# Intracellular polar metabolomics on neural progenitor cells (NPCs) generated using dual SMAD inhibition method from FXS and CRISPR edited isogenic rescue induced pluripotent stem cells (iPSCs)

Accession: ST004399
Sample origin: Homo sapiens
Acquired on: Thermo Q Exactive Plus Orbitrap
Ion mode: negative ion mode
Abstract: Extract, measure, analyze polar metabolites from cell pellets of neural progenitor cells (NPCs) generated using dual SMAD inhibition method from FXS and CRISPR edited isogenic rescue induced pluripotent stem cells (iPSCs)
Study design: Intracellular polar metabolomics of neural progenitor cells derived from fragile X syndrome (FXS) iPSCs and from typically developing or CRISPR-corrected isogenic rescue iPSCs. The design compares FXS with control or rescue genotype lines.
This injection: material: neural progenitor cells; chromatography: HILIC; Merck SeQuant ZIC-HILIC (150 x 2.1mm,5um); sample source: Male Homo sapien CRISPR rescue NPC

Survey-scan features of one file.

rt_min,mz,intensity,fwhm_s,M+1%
0.52,107.035,6.0e6,26,-
0.52,91.029,1.5e6,27,5
0.52,131.034,1.1e6,10,-
0.66,94.979,8.6e6,19,-
0.71,106.040,1.1e7,7,-
0.71,107.035,6.4e6,19,-
0.71,131.034,9.3e5,14,-
0.80,134.046,8.6e6,4,-
0.88,94.979,8.4e6,7,-
0.92,131.035,1.0e6,10,-
1.09,134.046,8.5e6,6,-
1.09,131.035,9.3e5,6,-
1.14,94.979,8.4e6,17,-
1.21,131.035,1.8e6,7,6
1.24,106.040,1.8e7,6,-
1.24,107.035,8.9e6,33,-
1.24,91.029,2.2e6,43,5
1.24,121.051,1.8e6,43,6
1.24,148.051,1.4e6,25,8
1.24,133.051,1.3e6,43,-
1.24,122.035,1.1e6,30,-
1.24,186.078,1.0e6,32,11
1.31,131.035,1.0e6,6,-
1.33,134.046,8.3e6,10,-
1.43,94.979,7.6e6,6,-
1.45,106.040,1.5e7,7,-
1.45,134.046,8.4e6,10,-
1.45,131.035,1.8e6,7,6
1.57,94.979,8.7e6,16,-
1.57,75.007,9.3e5,80,-
1.65,134.046,8.2e6,12,-
1.65,76.969,2.6e6,69,-
1.72,131.035,8.4e5,6,-
1.79,421.227,1.6e6,8,24
1.81,339.200,2.1e6,9,21
1.81,885.551,1.5e6,10,51
1.81,786.531,8.7e5,10,39
1.82,325.184,6.4e6,10,19
1.82,485.283,4.9e6,9,32
1.82,265.148,2.1e6,9,-
1.84,106.040,1.2e7,21,-
1.84,311.169,8.0e6,9,19
1.84,297.153,3.8e6,7,17
1.86,134.046,8.3e6,7,-
1.87,283.264,3.3e7,10,20
1.89,447.134,1.0e6,9,22
1.89,255.233,5.0e7,10,17
1.89,281.249,2.0e6,13,21
1.91,131.034,1.0e6,10,-
1.93,820.572,1.5e6,19,46
1.94,227.201,4.7e6,10,16
1.94,374.245,2.4e6,7,20
1.96,818.557,1.1e6,13,52
1.96,792.541,9.8e5,17,48
1.98,199.170,1.7e6,10,11
2.00,134.046,8.0e6,4,-
2.03,530.326,8.7e5,10,30
2.05,131.035,1.7e6,10,-
2.05,133.051,1.1e6,30,-
2.08,171.138,1.1e6,11,13
2.10,500.279,1.8e6,10,27
2.12,157.122,2.5e6,11,10
2.17,131.035,1.3e6,16,-
2.19,143.107,3.0e6,9,8
2.24,134.046,8.7e6,20,-
2.36,131.034,1.2e6,14,-
2.36,129.091,9.2e5,11,9
2.39,135.044,2.7e6,9,-
2.39,112.984,1.3e6,34,-
2.41,129.055,3.3e6,9,6
2.41,115.075,1.0e6,20,-
2.46,134.046,8.7e6,11,-
2.48,160.896,8.5e6,11,3
2.48,164.890,3.1e6,13,3
2.50,116.906,2.9e7,11,1
2.50,120.900,9.9e6,13,1
2.50,172.990,1.4e6,10,-
2.53,135.044,4.5e6,20,9
2.55,171.011,8.8e5,13,9
2.60,131.035,1.5e6,9,-
2.62,134.046,8.9e6,6,-
2.62,154.946,1.5e6,14,-
2.65,94.979,9.0e6,53,-
2.72,134.046,8.7e6,7,-
2.72,454.318,1.0e6,22,-
2.74,106.040,1.5e7,16,-
2.74,107.035,8.1e6,123,-
2.74,91.029,1.9e6,16,5
2.74,131.035,1.8e6,6,5
2.74,133.051,1.3e6,96,-
2.74,122.035,9.7e5,54,-
2.74,147.067,9.7e5,56,8
2.77,83.024,3.4e6,56,-
2.81,76.969,2.7e6,70,-
2.84,106.040,1.3e7,11,-
2.91,134.046,8.5e6,7,-
2.91,98.948,9.0e5,9,-
2.91,101.059,8.5e5,30,-
2.98,91.029,1.7e6,19,6
2.98,131.034,1.4e6,7,6
3.01,116.927,8.6e5,109,-
3.03,190.054,1.2e6,29,-
3.10,106.040,1.3e7,19,-
3.10,121.028,2.0e6,20,8
3.10,131.035,1.1e6,11,-
3.15,82.945,5.8e6,6,-
3.15,353.049,3.0e6,13,20
3.20,126.935,1.7e7,13,-
3.20,128.932,1.2e7,9,2
3.20,84.942,4.8e6,11,1
3.22,131.035,1.0e6,9,-
3.29,134.046,7.9e6,9,-
3.29,154.946,2.1e6,44,-
3.32,75.007,9.5e5,161,-
3.32,131.035,8.0e5,7,9
3.34,94.979,9.1e6,30,-
3.48,172.957,4.9e6,86,-
3.53,134.046,7.4e6,6,-
3.60,134.046,7.3e6,4,-
3.65,106.040,1.3e7,16,-
3.68,94.979,9.2e6,10,-
3.68,91.029,1.7e6,46,5
3.68,131.035,1.3e6,7,7
3.68,80.964,8.5e5,198,-
3.72,168.066,2.1e6,14,9
3.77,191.082,9.2e5,20,-
3.84,134.046,7.5e6,7,-
3.87,120.055,1.6e6,86,7
3.87,131.035,1.4e6,7,9
3.87,134.035,1.4e6,66,-
3.87,136.050,1.1e6,62,-
3.91,154.946,2.1e6,36,-
3.91,131.035,1.5e6,7,-
4.06,94.979,1.0e7,19,-
4.08,131.034,9.3e5,10,-
4.13,172.957,5.5e6,24,-
4.13,154.946,2.3e6,13,-
4.13,232.924,1.2e6,93,-
4.20,134.046,7.4e6,13,-
4.20,80.964,8.1e5,19,-
4.23,87.007,1.1e6,26,-
4.25,83.024,3.9e6,50,-
4.25,91.029,1.8e6,24,-
4.25,92.974,1.7e6,10,-
4.25,131.035,1.2e6,13,-
4.25,82.040,1.0e6,73,-
4.30,110.974,8.7e5,16,-
4.32,134.046,7.2e6,6,-
4.35,91.029,1.2e6,6,-
4.35,131.035,9.4e5,10,10
4.44,146.081,9.5e5,24,-
4.46,106.040,8.6e6,9,-
4.49,218.103,6.4e7,24,10
4.49,94.979,1.1e7,7,-
4.49,134.046,7.6e6,6,-
4.49,437.214,4.1e6,17,20
4.49,88.039,1.9e6,30,-
4.54,161.045,3.5e6,31,-
4.56,94.979,1.1e7,6,-
4.56,91.029,1.3e6,13,-
4.56,148.051,8.9e5,17,-
4.56,131.034,8.5e5,20,-
4.56,80.964,7.9e5,44,-
4.58,392.069,1.2e6,31,15
4.58,82.953,7.9e5,13,-
4.70,130.050,9.5e5,11,7
4.85,164.071,5.9e6,14,11
4.87,131.035,1.4e6,6,-
4.87,133.051,1.2e6,11,-
4.94,76.969,4.3e6,118,-
4.94,83.024,2.3e6,20,3
4.94,91.029,1.3e6,20,-
4.94,92.024,9.1e5,33,-
4.94,133.051,8.3e5,17,-
5.01,128.034,1.0e6,24,-
5.01,131.035,8.9e5,7,-
5.04,89.023,1.3e7,6,-
5.06,131.034,8.6e5,17,-
5.09,160.061,3.2e6,16,7
5.09,232.924,2.1e6,27,-
5.09,133.013,9.1e5,91,-
5.11,94.979,1.7e7,17,-
5.11,172.957,9.2e6,32,-
5.11,154.946,3.9e6,32,-
5.11,173.957,9.7e5,29,17
5.11,95.979,9.1e5,126,-
5.11,292.892,8.9e5,27,-
5.13,134.046,8.0e6,37,-
5.13,161.045,3.9e6,44,-
5.13,83.024,1.6e6,6,-
5.16,89.023,4.5e7,9,3
5.28,313.931,8.4e5,11,-
5.30,146.965,1.5e6,9,-
5.32,134.046,7.5e6,7,-
5.32,130.086,6.3e6,16,7
5.32,83.024,1.6e6,11,4
5.35,131.034,1.3e6,101,6
5.35,133.051,9.6e5,16,-
5.35,92.024,8.1e5,19,-
5.37,125.023,1.7e6,33,-
